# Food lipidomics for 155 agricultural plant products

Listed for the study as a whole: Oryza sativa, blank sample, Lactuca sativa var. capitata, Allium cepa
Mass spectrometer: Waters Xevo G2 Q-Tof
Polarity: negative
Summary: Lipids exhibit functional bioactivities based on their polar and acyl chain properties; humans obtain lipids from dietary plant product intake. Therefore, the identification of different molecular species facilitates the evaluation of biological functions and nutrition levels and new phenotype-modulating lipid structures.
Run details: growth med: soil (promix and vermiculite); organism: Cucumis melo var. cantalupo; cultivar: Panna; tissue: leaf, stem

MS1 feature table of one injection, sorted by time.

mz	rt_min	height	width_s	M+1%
178.844	0.08	1.2e3	4	-
221.843	0.08	8.6e2	8	-
195.810	0.08	8.0e2	6	-
255.823	0.14	8.2e2	3	-
109.040	0.21	1.1e3	2	-
771.181	0.23	5.7e3	4	39
146.965	0.23	1.7e3	5	-
755.186	0.24	1.3e4	8	37
377.091	0.24	1.4e3	7	-
593.153	0.25	6.8e3	6	26
609.148	0.25	6.7e3	7	32
563.216	0.25	4.6e3	5	-
739.189	0.25	3.8e3	6	47
785.196	0.25	1.9e3	7	56
431.099	0.25	1.1e3	6	-
158.979	0.25	8.4e2	7	-
111.009	0.25	8.3e2	6	-
173.009	0.28	1.9e4	5	8
142.999	0.28	1.1e4	5	-
112.988	0.28	4.9e3	5	-
175.024	0.28	1.6e3	6	-
219.053	0.28	1.2e3	6	-
158.975	0.28	9.8e2	8	-
547.217	0.28	8.4e2	7	-
236.005	0.30	8.8e2	5	-
100.934	0.33	8.1e2	5	-
171.103	0.35	8.0e2	4	-
782.362	0.36	1.5e3	6	52
176.844	0.36	1.2e3	18	-
178.842	0.37	1.7e3	9	-
765.374	0.37	4.2e3	8	40
620.306	0.39	1.0e3	2	-
180.840	0.40	9.0e2	10	-
134.865	0.40	7.7e2	3	-
620.312	0.41	8.3e2	6	38
132.868	0.41	7.7e2	2	-
180.842	0.42	7.9e2	2	-
604.326	0.43	1.0e3	7	-
603.321	0.48	2.6e3	9	-
604.322	0.50	9.2e2	2	-
